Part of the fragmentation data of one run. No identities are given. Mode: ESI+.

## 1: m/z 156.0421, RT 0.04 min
72.9378 0.36
73.9382 0.03
74.0971 0.17
90.9483 0.15
101.1370 0.03
108.9585 0.06
113.9640 0.58
114.9658 0.06
115.9640 0.10
130.0629 0.10
131.9742 0.32
133.9741 0.05
147.1093 0.03
156.0420 1.00

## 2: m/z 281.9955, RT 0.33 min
128.0820 0.04
150.0775 0.08
163.9687 0.05
177.0240 0.04
181.9795 0.52
182.0296 0.03
199.9901 1.00
200.0403 0.10
218.0007 0.08
281.9958 0.11

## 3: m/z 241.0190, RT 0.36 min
131.0190 1.00
132.0200 0.07
133.0346 0.17
149.0295 0.37
151.0452 0.09
159.0136 0.07
177.0244 0.82
178.0256 0.06
195.0349 0.19
213.0243 0.71
214.0260 0.08
215.0401 0.08
231.0349 0.43
241.0191 0.23

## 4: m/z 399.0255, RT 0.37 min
136.0620 0.06
181.9792 0.05
199.9901 0.06
217.0045 0.11
271.0154 0.10
281.9965 0.05
289.0254 0.06
299.0099 0.63
300.0103 0.12
317.0206 1.00
318.0217 0.14
322.0278 0.04
340.0374 0.05
399.0272 0.10

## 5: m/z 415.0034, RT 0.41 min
70.0661 0.10
84.0814 0.10
97.9535 0.04
214.9697 0.07
232.9818 0.42
286.9943 0.07
296.9764 0.07
314.9872 1.00
315.9892 0.13
332.9978 0.62
333.9993 0.07
338.0042 0.05
415.0079 0.09

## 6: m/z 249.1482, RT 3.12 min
54.9240 0.05
73.9840 0.06
90.9701 0.06
120.0811 0.94
176.1070 0.51
177.0911 0.32
185.9292 0.06
186.0915 0.09
221.1290 0.12
249.1482 1.00

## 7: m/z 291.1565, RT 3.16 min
72.0816 0.05
83.0863 0.08
91.9025 0.04
126.0915 0.14
166.0864 0.15
291.1566 1.00

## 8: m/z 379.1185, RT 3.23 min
72.0815 0.11
86.0969 0.10
120.0811 0.08
219.1494 0.09
299.1300 0.06
304.6815 0.05
363.6721 0.06
379.1183 1.00

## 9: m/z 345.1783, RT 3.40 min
84.0713 0.05
91.0549 0.07
178.0843 0.12
190.0835 0.24
194.2104 0.05
202.0841 0.09
327.1670 1.00
327.2004 0.08
328.1713 0.10
345.1757 0.49

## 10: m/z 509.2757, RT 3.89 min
144.0807 0.30
168.1020 0.14
180.1019 1.00
181.1048 0.05
217.0974 0.09
293.1849 0.04
305.1855 0.05
445.2313 0.03

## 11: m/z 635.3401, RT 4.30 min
140.0684 0.22
148.0733 0.22
197.8638 0.04
202.0842 0.53
203.0372 0.04
204.0630 0.12
206.0784 0.24
261.1488 0.10
262.1520 0.08
327.1684 0.20
331.1629 1.00
332.1666 0.08

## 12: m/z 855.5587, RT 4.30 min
77.8930 0.05
102.8683 0.05
112.9247 0.05
234.0992 0.06
369.9262 0.06
413.4983 0.06
431.2757 0.16
447.2732 1.00
448.2744 0.14
506.5506 0.06
588.0807 0.07
606.2046 0.07
674.8444 0.08

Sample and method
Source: Rattus norvegicus
Instrument: Q Exactive
Preparation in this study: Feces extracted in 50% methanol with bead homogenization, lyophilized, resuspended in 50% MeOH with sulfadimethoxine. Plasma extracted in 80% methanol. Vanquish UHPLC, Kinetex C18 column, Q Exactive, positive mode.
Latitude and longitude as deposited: 42.06 N, 87.67 W
Method: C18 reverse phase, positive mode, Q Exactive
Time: time point 4
Sleep: sleep deprivation
Material: feces
Treatment: control diet
Extract: methanol-water methanol-water (1:1)
Strain: Sprague Dawley
Data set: ONR Primary - Stool and Plasma
Tags: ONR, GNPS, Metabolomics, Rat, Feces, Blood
